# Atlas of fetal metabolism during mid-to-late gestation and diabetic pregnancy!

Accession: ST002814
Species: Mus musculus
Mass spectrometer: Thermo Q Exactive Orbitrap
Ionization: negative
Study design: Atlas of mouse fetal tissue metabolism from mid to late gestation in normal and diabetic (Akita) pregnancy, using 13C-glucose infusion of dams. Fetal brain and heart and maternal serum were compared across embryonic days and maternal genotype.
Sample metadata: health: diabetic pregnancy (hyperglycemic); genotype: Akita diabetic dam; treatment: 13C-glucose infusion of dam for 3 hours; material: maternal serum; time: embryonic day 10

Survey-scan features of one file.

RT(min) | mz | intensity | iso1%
4.57 | 237.0890 | 8.5e4 | -
4.57 | 301.9989 | 8.2e4 | -
4.57 | 91.0195 | 7.5e4 | -
4.57 | 74.0232 | 7.3e4 | -
4.57 | 226.0738 | 7.2e4 | -
4.57 | 184.0598 | 6.7e4 | -
4.57 | 170.0779 | 6.0e4 | -
4.57 | 324.1645 | 6.0e4 | -
4.57 | 243.1224 | 5.8e4 | -
4.57 | 220.1175 | 5.8e4 | -
4.57 | 230.1131 | 5.8e4 | -
4.57 | 181.0159 | 5.4e4 | -
4.57 | 184.9854 | 4.0e4 | -
4.57 | 551.2041 | 3.9e4 | -
4.57 | 282.0968 | 3.8e4 | -
4.57 | 175.0166 | 3.7e4 | -
4.57 | 248.0562 | 3.7e4 | -
4.57 | 286.0894 | 3.4e4 | -
4.57 | 185.0551 | 3.3e4 | -
4.57 | 167.0522 | 3.0e4 | -
4.57 | 214.0684 | 2.7e4 | -
4.57 | 151.0053 | 2.5e4 | -
4.57 | 376.1709 | 2.4e4 | -
4.57 | 310.1282 | 2.3e4 | -
4.57 | 144.0648 | 2.3e4 | -
4.57 | 199.0903 | 2.3e4 | -
4.57 | 128.0496 | 2.0e4 | -
4.62 | 202.1069 | 3.1e5 | -
4.62 | 158.1169 | 2.7e5 | 10
4.62 | 197.0204 | 1.7e5 | -
4.62 | 348.0894 | 1.5e5 | 16
4.62 | 130.0807 | 1.3e5 | -
4.62 | 144.9737 | 1.1e5 | -
4.62 | 182.9539 | 8.8e4 | -
4.62 | 149.0437 | 7.3e4 | -
4.62 | 308.0717 | 5.7e4 | -
4.62 | 184.9339 | 3.8e4 | -
4.62 | 467.2217 | 3.4e4 | -
4.62 | 265.0849 | 2.2e4 | -
4.62 | 185.1532 | 1.8e4 | -
4.62 | 256.0926 | 1.6e4 | -
4.67 | 119.0333 | 5.3e5 | -
4.67 | 160.0961 | 3.2e5 | 8
4.67 | 89.0454 | 2.9e5 | -
4.67 | 264.1076 | 2.8e5 | 12
4.67 | 130.0698 | 1.9e5 | -
4.67 | 130.1027 | 1.7e5 | -
4.67 | 130.1259 | 1.5e5 | -
4.67 | 306.0564 | 1.4e5 | -
4.67 | 130.0816 | 8.9e4 | -
4.67 | 115.0019 | 8.3e4 | -
4.67 | 92.0101 | 6.3e4 | -
4.67 | 142.9943 | 4.8e4 | -
4.67 | 131.0437 | 4.6e4 | -
4.67 | 220.0914 | 4.0e4 | -
4.67 | 584.3003 | 3.5e4 | -
4.67 | 154.0604 | 3.4e4 | -
4.67 | 184.0964 | 3.3e4 | -
4.67 | 231.0972 | 2.4e4 | -
4.67 | 166.1094 | 2.4e4 | -
4.67 | 208.0712 | 2.3e4 | -
4.67 | 291.0392 | 2.0e4 | -
4.73 | 89.0141 | 2.9e5 | -
4.73 | 182.9366 | 1.3e5 | -
4.73 | 217.0814 | 8.5e4 | -
4.73 | 259.0670 | 5.9e4 | -
4.73 | 200.1025 | 4.6e4 | -
4.73 | 94.9688 | 3.7e4 | -
4.73 | 148.0057 | 3.6e4 | -
4.73 | 166.0293 | 3.3e4 | -
4.73 | 218.0848 | 2.9e4 | -
4.73 | 134.9714 | 2.6e4 | -
4.73 | 166.0453 | 2.3e4 | -
4.73 | 181.0351 | 2.2e4 | -
4.73 | 104.0103 | 1.9e4 | -
4.73 | 339.1214 | 1.8e4 | -
4.73 | 100.0513 | 1.7e4 | -
4.73 | 259.9194 | 1.5e4 | -
4.78 | 184.9662 | 5.3e4 | -
4.78 | 150.0156 | 4.0e4 | -
4.78 | 101.9792 | 3.6e4 | -
4.78 | 381.1867 | 3.2e4 | -
4.78 | 212.0580 | 3.2e4 | -
4.83 | 310.0952 | 3.1e5 | 31
4.83 | 316.1150 | 2.3e5 | -
4.83 | 201.1116 | 1.3e5 | 14
4.83 | 313.1052 | 5.7e4 | -
4.83 | 213.0113 | 3.2e4 | -
4.83 | 251.0305 | 3.1e4 | -
4.83 | 123.9870 | 3.1e4 | -
4.83 | 342.1215 | 2.7e4 | -
4.83 | 315.1119 | 2.4e4 | -
4.83 | 176.0549 | 2.3e4 | -
4.83 | 197.9561 | 1.9e4 | -
4.83 | 113.0250 | 1.8e4 | -
4.83 | 245.1129 | 1.6e4 | -
4.89 | 173.0551 | 2.1e5 | 9
4.89 | 156.0114 | 1.4e5 | -
4.89 | 130.1013 | 1.4e5 | -
4.89 | 273.0751 | 1.3e5 | -
4.89 | 179.0656 | 8.8e4 | -
4.89 | 182.9336 | 8.6e4 | -
4.89 | 373.0902 | 7.3e4 | 35
4.89 | 300.1186 | 7.0e4 | -
4.89 | 379.1105 | 6.2e4 | -
4.89 | 233.0199 | 5.7e4 | -
4.89 | 283.1320 | 5.5e4 | -
4.89 | 157.0149 | 4.8e4 | -
4.89 | 244.0304 | 4.3e4 | -
4.89 | 134.0806 | 4.1e4 | -
4.89 | 236.0511 | 3.8e4 | -
4.89 | 272.0489 | 2.3e4 | -
4.89 | 158.0182 | 2.1e4 | -
4.89 | 209.0529 | 1.6e4 | -
4.94 | 250.0668 | 3.9e5 | 19
4.94 | 188.0347 | 7.4e4 | -
4.94 | 148.0614 | 4.7e4 | -
4.94 | 241.1067 | 4.7e4 | -
4.94 | 148.0356 | 3.4e4 | -
4.94 | 232.0246 | 3.3e4 | -
4.94 | 265.1217 | 2.9e4 | -
4.94 | 242.0504 | 2.3e4 | -
4.94 | 339.9255 | 2.3e4 | -
4.94 | 173.0074 | 2.1e4 | -
4.94 | 260.1128 | 1.9e4 | -
4.99 | 288.0587 | 1.0e5 | -
4.99 | 317.0990 | 9.9e4 | -
4.99 | 190.0809 | 9.4e4 | -
4.99 | 322.0072 | 7.2e4 | -
4.99 | 406.1964 | 5.9e4 | -
4.99 | 153.0289 | 5.7e4 | -
4.99 | 341.1184 | 5.5e4 | -
4.99 | 347.1380 | 4.0e4 | -
4.99 | 218.0445 | 3.9e4 | -
4.99 | 444.1963 | 3.8e4 | -
4.99 | 100.0387 | 3.6e4 | -
4.99 | 209.0399 | 3.1e4 | -
4.99 | 374.1138 | 3.1e4 | -
4.99 | 127.0495 | 2.9e4 | -
4.99 | 267.0722 | 2.6e4 | -
4.99 | 437.2382 | 2.5e4 | -
4.99 | 495.1167 | 2.3e4 | -
4.99 | 182.9760 | 2.3e4 | -
4.99 | 236.9518 | 2.1e4 | -
4.99 | 300.0922 | 1.9e4 | -
4.99 | 319.0752 | 1.8e4 | -
4.99 | 94.9820 | 1.7e4 | -
4.99 | 169.0603 | 1.7e4 | -
5.04 | 320.1599 | 4.8e5 | 18
5.04 | 225.0630 | 4.3e5 | 13
5.04 | 235.9522 | 2.6e5 | -
5.04 | 144.0285 | 2.2e5 | 15
5.04 | 278.1232 | 1.7e5 | -
5.04 | 284.1433 | 1.3e5 | -
5.04 | 126.0179 | 9.2e4 | -
5.04 | 377.0461 | 6.0e4 | -
5.04 | 279.1266 | 5.9e4 | -
5.04 | 98.0231 | 5.2e4 | -
5.04 | 148.0219 | 4.6e4 | -
5.04 | 342.1417 | 4.0e4 | -
5.04 | 280.1299 | 3.7e4 | -
5.04 | 266.0617 | 3.6e4 | -
5.04 | 279.0932 | 3.5e4 | -
5.04 | 281.1331 | 3.5e4 | -
5.04 | 145.0601 | 3.5e4 | -
5.04 | 139.0053 | 3.2e4 | -
5.04 | 148.0365 | 3.2e4 | -
5.04 | 269.0404 | 2.9e4 | -
5.04 | 436.1499 | 2.5e4 | -
5.04 | 287.0638 | 2.5e4 | -
5.04 | 184.9527 | 2.3e4 | -
5.09 | 414.1684 | 2.7e5 | 20
5.09 | 189.0388 | 2.6e5 | 11
5.09 | 429.1521 | 1.6e5 | 23
5.09 | 524.2486 | 9.3e4 | -
5.09 | 216.0975 | 9.1e4 | -
5.09 | 203.1110 | 7.4e4 | -
5.09 | 199.0958 | 6.5e4 | -
5.09 | 116.0488 | 6.5e4 | -
5.09 | 265.0559 | 6.0e4 | -
5.09 | 241.0371 | 5.9e4 | -
5.09 | 203.0658 | 5.3e4 | -
5.09 | 203.0051 | 5.0e4 | -
5.09 | 230.1020 | 3.5e4 | -
5.09 | 392.1244 | 2.5e4 | -
5.09 | 112.0388 | 1.5e4 | -
5.14 | 387.1156 | 2.1e5 | 25
5.14 | 298.9548 | 9.8e4 | -
5.14 | 284.0138 | 9.3e4 | -
5.14 | 80.9724 | 9.2e4 | -
5.14 | 407.1706 | 8.3e4 | -
5.14 | 313.0695 | 5.0e4 | -
5.14 | 176.0007 | 4.5e4 | -
5.14 | 204.0784 | 4.4e4 | -
5.14 | 221.0651 | 3.7e4 | -
5.14 | 305.0685 | 3.1e4 | -
5.14 | 351.0616 | 2.8e4 | -
5.14 | 381.9877 | 2.6e4 | -
5.14 | 120.0366 | 2.6e4 | -
5.14 | 134.0264 | 2.5e4 | -
5.14 | 142.9903 | 2.2e4 | -
5.14 | 223.0715 | 1.9e4 | -
5.20 | 425.1076 | 3.0e5 | 15
5.20 | 478.1671 | 8.5e4 | -
5.20 | 203.0498 | 8.1e4 | -
5.20 | 516.1587 | 8.0e4 | -
5.20 | 406.0890 | 7.8e4 | -
5.20 | 344.0734 | 7.3e4 | -
5.20 | 416.1420 | 7.1e4 | -
5.20 | 484.1867 | 6.0e4 | -
5.20 | 346.0893 | 5.7e4 | -
5.20 | 459.1730 | 5.2e4 | -
5.20 | 437.1670 | 5.1e4 | -
5.20 | 365.1335 | 5.0e4 | -
5.20 | 441.0811 | 4.3e4 | -
5.20 | 203.1558 | 4.2e4 | -
5.20 | 371.1537 | 3.9e4 | -
5.20 | 337.0793 | 3.8e4 | -
5.20 | 442.1128 | 3.6e4 | -
5.20 | 203.0731 | 3.5e4 | -
5.20 | 182.9738 | 3.5e4 | -
5.20 | 355.0533 | 3.5e4 | -
5.20 | 124.9525 | 3.2e4 | -
5.20 | 447.0892 | 3.2e4 | -
5.20 | 636.1937 | 3.0e4 | -
5.20 | 114.9564 | 2.3e4 | -
5.20 | 458.9643 | 2.2e4 | -
5.25 | 182.9873 | 1.3e5 | -
5.25 | 389.0837 | 1.2e5 | -
5.25 | 136.0387 | 1.1e5 | -
5.25 | 102.0180 | 7.1e4 | -
5.25 | 184.9320 | 5.0e4 | -
5.25 | 182.9472 | 4.4e4 | -
5.25 | 336.0773 | 3.7e4 | -
5.25 | 125.9891 | 3.5e4 | -
5.25 | 738.1846 | 3.3e4 | -
5.25 | 132.1013 | 3.3e4 | -
5.25 | 142.0645 | 3.3e4 | -
5.25 | 121.0489 | 3.0e4 | -
5.25 | 647.1330 | 3.0e4 | -
5.25 | 366.1368 | 2.9e4 | -
5.25 | 565.1774 | 2.8e4 | -
5.25 | 346.0795 | 2.7e4 | -
5.30 | 126.9033 | 3.5e5 | -
5.30 | 259.1287 | 2.2e5 | 16
5.30 | 198.9590 | 2.1e5 | 15
5.30 | 199.0177 | 1.6e5 | -
5.30 | 182.9359 | 1.5e5 | -
5.30 | 199.0569 | 1.3e5 | -
5.30 | 187.0595 | 1.2e5 | -
5.30 | 347.0166 | 1.2e5 | -
5.30 | 157.0601 | 8.7e4 | -
5.30 | 112.9593 | 5.8e4 | -
5.30 | 137.0339 | 5.1e4 | -
5.30 | 716.2035 | 4.7e4 | -
5.30 | 154.0492 | 4.4e4 | -
5.30 | 399.0296 | 4.2e4 | -
5.30 | 399.1390 | 3.6e4 | -
5.30 | 224.0814 | 3.5e4 | -
5.30 | 125.0267 | 2.9e4 | -
5.30 | 387.1046 | 2.5e4 | -
5.30 | 220.1455 | 2.4e4 | -
5.35 | 398.8651 | 1.6e5 | -
5.35 | 199.0726 | 1.4e5 | -
5.35 | 302.0136 | 1.2e5 | -
5.35 | 182.8955 | 1.1e5 | -
5.35 | 115.0019 | 9.7e4 | -
5.35 | 293.1131 | 9.4e4 | 27
5.35 | 199.0592 | 8.8e4 | -
5.35 | 547.0602 | 8.7e4 | -
5.35 | 403.0118 | 8.7e4 | -
5.35 | 183.0265 | 8.7e4 | -
5.35 | 411.1271 | 6.6e4 | -
5.35 | 326.9485 | 5.6e4 | -
5.35 | 197.0802 | 5.5e4 | -
5.35 | 155.0445 | 4.6e4 | -
5.35 | 79.9554 | 4.2e4 | -
5.35 | 277.0135 | 4.1e4 | -
5.35 | 536.1249 | 3.6e4 | -
5.35 | 167.0334 | 3.5e4 | -
5.35 | 125.0058 | 3.4e4 | -
5.35 | 184.8929 | 3.4e4 | -
5.35 | 618.1533 | 2.9e4 | -
5.35 | 180.0319 | 2.6e4 | -
5.35 | 200.0016 | 2.3e4 | -
5.35 | 202.5308 | 2.2e4 | -
5.35 | 79.9648 | 2.0e4 | -
5.35 | 210.0791 | 2.0e4 | -
5.35 | 202.1183 | 1.7e4 | -
5.40 | 303.0100 | 4.3e5 | -
5.40 | 477.0575 | 3.3e5 | 17
5.40 | 75.0072 | 3.0e5 | -
5.40 | 406.0701 | 2.6e5 | -
5.40 | 80.9727 | 2.3e5 | -
5.40 | 225.0326 | 2.0e5 | -
5.40 | 599.1245 | 1.7e5 | -
5.40 | 629.0927 | 1.3e5 | 23
5.40 | 399.2868 | 1.2e5 | -
5.40 | 821.1511 | 1.1e5 | 22
5.40 | 459.0472 | 9.2e4 | -
5.40 | 203.0292 | 8.3e4 | -
5.40 | 843.1329 | 7.5e4 | -
5.40 | 99.7706 | 7.5e4 | -
5.40 | 829.1365 | 7.1e4 | -
5.40 | 298.9621 | 6.3e4 | -
5.40 | 606.1137 | 6.2e4 | -
5.40 | 297.0132 | 5.9e4 | -
5.40 | 323.0193 | 5.1e4 | -
5.40 | 166.0210 | 3.8e4 | -
5.40 | 810.2117 | 3.8e4 | -
5.40 | 99.0069 | 3.0e4 | -
5.40 | 837.1234 | 2.7e4 | -
5.40 | 151.0147 | 2.5e4 | -
5.40 | 163.0363 | 2.4e4 | -
5.40 | 280.9826 | 1.6e4 | -
5.45 | 199.1091 | 4.8e5 | 6
5.45 | 242.0769 | 3.3e5 | 13
5.45 | 503.0538 | 3.0e5 | 17
5.45 | 610.1673 | 2.4e5 | 17
5.45 | 399.0524 | 2.0e5 | -
5.45 | 399.1720 | 1.9e5 | -
5.45 | 607.1105 | 1.9e5 | 20
5.45 | 199.0485 | 1.7e5 | -
5.45 | 399.2935 | 1.5e5 | -
5.45 | 643.0885 | 1.5e5 | 20
5.45 | 317.0166 | 1.3e5 | -
5.45 | 199.0762 | 1.2e5 | -
5.45 | 199.0210 | 1.1e5 | -
5.45 | 199.0147 | 1.0e5 | -
5.45 | 425.0771 | 9.3e4 | -
5.45 | 637.0805 | 9.0e4 | -
5.45 | 182.9544 | 8.6e4 | -
5.45 | 78.9570 | 8.2e4 | -
5.45 | 502.0577 | 8.2e4 | -
5.45 | 832.1938 | 7.8e4 | 25
5.45 | 398.8743 | 7.6e4 | -
5.45 | 399.1158 | 6.7e4 | -
5.45 | 398.9729 | 6.6e4 | -
5.45 | 131.0238 | 5.2e4 | -
5.45 | 485.0435 | 4.3e4 | -
5.45 | 399.1550 | 3.9e4 | -
5.45 | 190.0704 | 3.2e4 | -
5.45 | 102.0365 | 3.0e4 | -
5.45 | 96.0074 | 2.9e4 | -
5.45 | 589.0164 | 2.9e4 | -
5.45 | 569.1615 | 2.8e4 | -
5.45 | 428.0517 | 2.3e4 | -
5.45 | 163.1147 | 2.2e4 | -
5.45 | 659.0626 | 2.2e4 | -
5.45 | 183.1011 | 2.1e4 | -
5.45 | 255.0164 | 2.0e4 | -
5.45 | 113.0591 | 1.8e4 | -
5.50 | 363.1046 | 2.8e5 | 14
5.50 | 146.0805 | 1.8e5 | -
5.50 | 182.9908 | 1.3e5 | -
5.50 | 437.0363 | 1.0e5 | -
5.50 | 182.9711 | 9.4e4 | -
5.50 | 511.0395 | 6.5e4 | -
5.50 | 394.0724 | 6.1e4 | -
5.50 | 371.0902 | 5.1e4 | -
5.50 | 224.0364 | 4.8e4 | -
5.50 | 184.9886 | 4.2e4 | -
5.50 | 628.0956 | 3.7e4 | -
5.50 | 137.0259 | 3.4e4 | -
5.50 | 510.0430 | 3.4e4 | -
5.50 | 94.9905 | 3.1e4 | -
5.50 | 865.1138 | 2.7e4 | -
5.50 | 422.1414 | 2.3e4 | -
5.50 | 88.0024 | 1.5e4 | -
5.55 | 410.1235 | 4.7e5 | -
5.55 | 199.1123 | 3.1e5 | 10
5.55 | 199.0090 | 2.7e5 | -
5.55 | 198.9637 | 2.6e5 | -
5.55 | 443.0444 | 1.5e5 | -
5.55 | 383.0450 | 1.4e5 | 21
5.55 | 429.0478 | 8.5e4 | -
5.55 | 632.1474 | 8.2e4 | -
5.55 | 236.9920 | 7.3e4 | -
5.55 | 182.9387 | 7.3e4 | -
5.55 | 191.0462 | 5.3e4 | -
5.55 | 581.0306 | 5.2e4 | -
5.55 | 397.0830 | 4.9e4 | -
5.55 | 182.9736 | 3.5e4 | -
5.55 | 191.0884 | 3.5e4 | -
5.55 | 398.0522 | 3.3e4 | -
5.55 | 854.1755 | 2.5e4 | -
5.55 | 385.0864 | 2.4e4 | -
5.55 | 158.1252 | 2.3e4 | -
5.55 | 851.1190 | 2.1e4 | -
5.55 | 269.2474 | 2.1e4 | -
5.55 | 442.1214 | 1.8e4 | -
5.55 | 261.0047 | 1.7e4 | -
5.55 | 305.0072 | 1.6e4 | -
5.61 | 171.0646 | 3.9e5 | 10
5.61 | 194.0284 | 1.9e5 | 23
5.61 | 265.0084 | 1.3e5 | -
5.61 | 116.0573 | 1.1e5 | -
5.61 | 420.1255 | 1.1e5 | 26
5.61 | 373.0999 | 9.1e4 | -
5.61 | 134.0344 | 7.3e4 | -
